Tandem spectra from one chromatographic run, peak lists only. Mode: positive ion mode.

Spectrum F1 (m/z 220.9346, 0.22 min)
62.9822 (7)
80.9482 (6)
82.9450 (86)
84.0808 (3)
87.9771 (7)
90.9767 (100)
91.9802 (6)
92.9809 (3)
130.0863 (2)
133.0380 (3)
159.0506 (12)
160.0544 (19)
164.0293 (7)
177.0613 (21)
178.0644 (12)
197.9917 (3)
202.0713 (4)
203.0527 (30)

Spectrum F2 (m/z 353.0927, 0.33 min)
62.9822 (16)
80.9481 (4)
82.9450 (5)
135.0030 (35)
143.0315 (2)
158.0188 (2)
159.0278 (8)
160.0759 (36)
162.9980 (6)
169.9861 (2)
171.9826 (2)
172.0394 (5)
173.0425 (5)
174.0139 (100)
176.0293 (6)
181.0097 (2)
184.9804 (11)
190.9870 (4)
191.0399 (12)
191.0764 (11)
200.9753 (5)
203.0532 (15)
208.9974 (6)
212.9750 (2)
214.9879 (2)
215.0411 (2)
226.0450 (17)
232.9980 (11)
233.0514 (57)
233.0868 (32)
234.9807 (4)
251.0076 (6)
280.9929 (5)
287.1349 (3)
336.1081 (7)
353.0952 (4)

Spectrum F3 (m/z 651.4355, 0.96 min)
57.0656 (5)
87.9779 (6)
109.0885 (6)
139.9776 (6)
261.0546 (100)
279.0642 (33)
398.4872 (6)
447.1336 (65)
511.3175 (8)
530.0250 (7)

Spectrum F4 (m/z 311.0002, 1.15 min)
56.9653 (3)
178.0178 (18)
180.0339 (17)
188.0023 (2)
196.0282 (22)
198.0432 (18)
206.0124 (23)
208.0284 (3)
224.0232 (98)
225.0263 (2)
242.0333 (23)
243.0363 (2)
269.9742 (7)
287.9843 (100)
288.9272 (9)
288.9865 (4)
305.9949 (33)
310.9981 (3)

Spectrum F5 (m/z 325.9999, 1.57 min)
121.0646 (3)
187.0059 (2)
205.0163 (21)
223.0278 (100)
224.0316 (2)
241.0381 (47)
247.1182 (11)
298.9357 (2)
302.9835 (47)
320.9949 (28)

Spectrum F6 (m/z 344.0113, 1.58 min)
63.8862 (4)
70.0655 (5)
146.0607 (5)
171.9154 (4)
205.0171 (19)
223.0277 (100)
232.9277 (8)
241.0375 (57)
250.9384 (8)
302.9841 (97)
320.9953 (59)

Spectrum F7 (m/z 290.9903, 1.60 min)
72.9660 (6)
81.1120 (7)
84.9597 (9)
140.0682 (16)
211.0343 (100)
248.9012 (16)
290.9901 (74)

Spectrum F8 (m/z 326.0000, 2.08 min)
55.9225 (6)
121.0645 (8)
122.0271 (9)
134.0599 (17)
162.0547 (82)
163.0584 (9)
205.0169 (12)
223.0279 (100)
226.9149 (9)
241.0394 (61)
298.9343 (9)
302.9845 (56)
320.9938 (38)

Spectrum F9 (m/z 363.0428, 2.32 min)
84.9597 (9)
180.0443 (5)
186.0526 (20)
187.0563 (3)
198.0549 (5)
208.0394 (27)
226.0499 (13)
271.0859 (2)
317.0361 (7)
335.0476 (30)
353.0590 (100)
354.0609 (9)
363.0433 (51)

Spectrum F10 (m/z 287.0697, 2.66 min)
56.9653 (7)
195.0326 (8)
205.0176 (6)
213.0438 (5)
220.0657 (4)
223.0277 (83)
228.9972 (8)
238.0754 (4)
240.9083 (4)
241.0384 (100)
242.0394 (4)
246.0173 (4)
259.0488 (45)
264.0542 (4)

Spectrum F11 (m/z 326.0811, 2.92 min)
97.9911 (5)
116.0021 (8)
134.0125 (10)
160.0284 (10)
226.9140 (8)
230.0488 (47)
248.0590 (30)
259.0751 (100)
261.0553 (21)
276.9866 (5)
277.0858 (29)
279.0653 (5)
298.9347 (11)
303.0634 (6)

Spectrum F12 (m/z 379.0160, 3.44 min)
51.9561 (2)
89.0172 (3)
160.0752 (5)
239.0227 (5)
299.0582 (17)
317.0706 (6)
333.0643 (4)
361.0055 (24)
379.0161 (100)

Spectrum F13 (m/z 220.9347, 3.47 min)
56.9653 (3)
80.0032 (2)
90.9767 (100)
101.0827 (2)
147.1167 (2)
162.0553 (3)
174.9850 (19)
175.0275 (16)
184.8757 (2)
193.0385 (4)
198.0000 (3)
202.2243 (2)
217.9598 (3)

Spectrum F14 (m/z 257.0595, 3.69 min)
56.9652 (7)
84.9599 (5)
140.0682 (21)
176.9381 (3)
193.0166 (10)
204.9333 (4)
211.0278 (100)
212.0314 (4)
229.0382 (45)
230.0417 (3)
232.9281 (4)
234.0447 (5)
250.9386 (4)

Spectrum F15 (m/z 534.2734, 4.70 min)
81.0700 (2)
86.0967 (28)
95.0857 (2)
97.1012 (3)
104.1070 (4)
130.0844 (2)
146.9820 (54)
351.2509 (45)
411.2224 (4)
429.2321 (13)
447.2415 (43)
448.2461 (4)
465.2527 (100)
466.2556 (13)
475.2434 (33)
483.2650 (10)
488.2711 (4)
493.2463 (9)
511.2559 (14)
512.2597 (3)

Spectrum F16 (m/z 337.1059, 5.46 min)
53.9764 (5)
68.0473 (7)
80.9479 (9)
181.0156 (8)
232.9277 (14)
250.9368 (9)
337.1039 (100)

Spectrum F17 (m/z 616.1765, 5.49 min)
59.0495 (2)
498.1506 (12)
499.1535 (2)
557.1638 (45)
558.1653 (8)
616.1772 (100)

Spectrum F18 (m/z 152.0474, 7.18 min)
58.0655 (11)
59.0734 (23)
78.9989 (8)
87.0042 (20)
88.0043 (100)
88.0231 (22)
89.0020 (20)
89.0598 (3)
97.0096 (80)
98.0074 (14)
99.0137 (2)
100.0142 (23)
100.0243 (6)
105.0033 (6)
106.0150 (7)
107.0125 (2)
109.0193 (5)
111.0203 (26)
112.0179 (2)
113.9639 (8)
115.9642 (26)
116.9717 (4)
117.9593 (3)
118.0353 (2)
128.0192 (13)
133.9746 (17)
135.9699 (2)
138.9800 (15)
152.0474 (85)

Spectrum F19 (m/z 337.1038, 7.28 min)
57.0704 (12)
67.0548 (6)
81.0699 (8)
89.0597 (9)
109.1015 (6)
184.0738 (8)
186.9100 (7)
202.9377 (7)
256.0026 (13)
258.2626 (6)
282.7506 (7)
337.1044 (100)

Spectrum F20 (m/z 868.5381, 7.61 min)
86.0964 (39)
91.9288 (5)
94.8812 (4)
125.0000 (4)
127.1113 (5)
146.9816 (37)
184.0735 (100)
423.3225 (5)
678.1927 (5)
707.3796 (5)
716.4526 (6)

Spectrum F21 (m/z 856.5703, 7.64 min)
86.0965 (21)
91.9268 (2)
104.1070 (2)
124.9998 (3)
146.9818 (15)
184.0735 (100)
673.5110 (2)

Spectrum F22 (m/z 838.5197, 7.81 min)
60.0812 (2)
71.0733 (2)
86.0965 (37)
87.0997 (2)
124.9994 (5)
137.0602 (4)
146.9818 (13)
184.0733 (100)
185.0769 (11)
186.0779 (2)
317.1728 (2)
335.1827 (2)
373.1984 (3)
654.6073 (2)
655.4564 (9)
779.4468 (3)

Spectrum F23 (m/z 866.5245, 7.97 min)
86.0965 (34)
104.1064 (3)
110.0122 (4)
146.9818 (37)
184.0734 (100)
305.2399 (4)
417.1913 (5)
458.0651 (4)

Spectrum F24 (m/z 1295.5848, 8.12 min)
86.0967 (35)
146.9820 (44)
209.9071 (8)
276.7596 (8)
484.4718 (8)
659.2868 (100)
702.2093 (8)

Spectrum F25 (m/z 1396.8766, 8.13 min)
86.0964 (16)
91.9283 (2)
124.9999 (4)
146.9814 (16)
184.0734 (100)
216.1091 (3)
366.4012 (3)
438.6703 (3)
1189.1792 (3)

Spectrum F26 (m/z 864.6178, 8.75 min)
57.0705 (3)
67.0542 (4)
69.0700 (3)
81.0700 (4)
82.0647 (3)
86.0965 (22)
95.0856 (4)
109.1014 (2)
121.1012 (2)
123.0436 (3)
125.0002 (3)
132.8580 (2)
146.9819 (24)
184.0733 (82)
252.2679 (8)
264.2683 (100)
265.2722 (5)
282.2787 (10)
603.0082 (2)
670.5700 (3)

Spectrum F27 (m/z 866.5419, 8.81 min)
83.0854 (4)
86.0965 (43)
95.0858 (4)
105.0711 (3)
109.9087 (3)
110.9256 (4)
146.9821 (61)
184.0734 (100)
218.9967 (4)
275.3053 (4)
282.8222 (4)
332.0871 (4)
384.6586 (4)
542.1883 (4)
584.4041 (4)

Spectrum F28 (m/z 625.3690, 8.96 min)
62.9821 (8)
69.0333 (6)
79.9797 (7)
91.9269 (13)
104.9921 (33)
116.9924 (9)
221.0031 (14)
244.2514 (7)
314.9514 (7)
321.7621 (7)
378.9010 (7)
449.3351 (31)
471.0459 (7)
483.9260 (8)
499.0793 (7)
625.3692 (100)

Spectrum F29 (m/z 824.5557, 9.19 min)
86.0964 (30)
125.0000 (6)
146.9817 (16)
162.9556 (11)
184.0733 (100)
185.0765 (2)
